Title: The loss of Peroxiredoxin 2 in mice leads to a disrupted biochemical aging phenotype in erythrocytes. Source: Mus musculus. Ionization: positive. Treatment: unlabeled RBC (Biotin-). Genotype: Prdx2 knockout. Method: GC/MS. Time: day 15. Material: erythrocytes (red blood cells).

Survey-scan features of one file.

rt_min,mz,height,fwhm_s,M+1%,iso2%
4.36,193.1,3.5e5,1,16,-
4.36,188.4,3.1e5,1,-,-
4.36,87.0,3.1e5,1,-,-
4.37,73.0,2.4e7,1,11,11
4.37,147.1,2.1e7,1,17,8
4.37,117.1,1.5e7,1,10,4
4.37,191.2,3.9e6,1,-,-
4.37,190.2,3.1e6,1,-,-
4.37,72.1,3.1e6,1,-,-
4.37,66.0,2.3e6,1,-,-
4.37,116.2,1.7e6,1,-,-
4.37,133.1,1.5e6,1,14,10
4.37,59.1,1.1e6,1,-,-
4.37,192.2,9.9e5,1,-,-
4.37,219.1,9.3e5,1,20,10
4.37,131.1,7.4e5,1,-,-
4.37,58.1,6.4e5,1,-,-
4.37,55.1,6.2e5,1,-,-
4.37,115.1,5.8e5,1,-,-
4.37,101.0,4.5e5,1,-,-
4.37,103.0,4.3e5,1,11,29
4.37,61.1,3.9e5,1,9,10
4.37,132.2,3.2e5,2,-,-
4.37,102.1,3.2e5,1,-,-
4.37,66.9,3.1e5,1,-,-
4.37,146.3,2.2e6,2,-,-
4.37,145.2,5.4e5,2,-,-
4.43,221.1,5.4e5,1,27,9
4.47,72.1,9.6e5,2,-,-
4.47,73.0,1.7e7,1,8,5
4.47,147.1,3.3e6,2,16,8
4.47,103.0,2.7e6,1,11,8
4.47,192.1,2.3e6,1,19,7
4.47,77.0,1.6e6,2,11,4
4.47,188.2,7.0e5,1,23,20
4.47,272.2,6.5e5,1,23,-
4.47,242.2,4.5e5,1,16,9
4.47,100.1,4.2e5,2,-,-
4.47,56.1,4.1e5,2,-,-
4.47,59.1,3.4e5,2,-,-
4.48,102.2,3.7e5,2,-,-
4.48,225.1,3.2e5,1,-,-
4.61,217.0,4.8e5,1,20,-
4.62,147.1,3.2e6,1,19,9
4.62,217.2,4.7e5,1,21,-
4.62,74.1,3.6e5,1,-,-
4.70,142.4,3.4e5,2,-,-
4.70,143.1,2.9e6,1,13,5
4.70,75.0,9.7e5,1,-,-
4.70,70.1,5.1e5,1,-,-
4.70,188.2,4.5e5,1,-,-
4.70,59.1,3.5e5,1,10,-
4.74,85.1,1.7e7,1,-,-
4.74,198.1,1.5e7,1,14,5
4.74,72.0,7.3e6,2,-,-
4.74,120.0,3.6e6,1,11,4
4.74,71.1,2.4e6,1,-,-
4.74,255.2,1.6e6,1,13,6
4.74,76.0,1.5e6,1,-,-
4.74,113.0,1.2e6,2,13,-
4.74,197.2,8.2e5,2,-,-
4.74,143.0,7.2e5,1,-,-
4.74,270.2,5.9e5,1,22,5
4.74,100.0,5.5e5,1,-,-
4.74,83.0,5.5e5,1,-,-
4.74,86.1,1.3e8,1,6,-
4.74,73.0,5.3e7,1,8,6
4.74,77.0,1.5e7,1,12,4
4.74,58.1,1.1e7,1,-,-
4.74,56.1,1.0e7,1,-,-
4.74,57.1,6.3e6,1,-,-
4.74,70.1,5.9e6,1,-,-
4.74,84.2,3.6e6,1,-,-
4.74,127.1,3.5e6,1,10,4
4.74,69.0,2.5e6,1,-,-
4.74,130.1,2.4e6,1,18,4
4.74,170.1,2.0e6,1,9,5
4.74,59.1,1.5e6,1,-,-
4.74,55.1,1.3e6,1,-,-
4.74,54.1,9.9e5,1,-,-
4.74,63.1,8.7e5,1,-,-
4.74,83.6,7.3e5,2,-,-
4.74,99.1,5.9e5,1,-,-
4.74,107.1,4.6e5,1,12,20
4.74,149.1,4.3e5,1,13,9
4.74,195.6,4.1e5,1,-,-
4.74,104.0,3.9e5,1,-,-
4.74,81.1,3.5e5,1,-,-
4.74,50.4,3.4e5,1,-,-
4.75,113.3,5.3e5,2,-,-
4.76,116.1,8.5e6,1,12,5
4.76,147.1,2.0e6,1,16,-
4.76,190.2,4.6e5,1,-,-
4.76,115.2,4.3e5,2,-,-
4.76,114.8,3.1e5,2,-,-
4.76,103.0,3.1e5,1,-,-
4.78,170.2,5.0e5,1,11,-
4.86,75.1,1.0e6,1,-,-
4.86,55.1,9.7e5,1,-,-
4.86,67.1,9.5e5,1,-,-
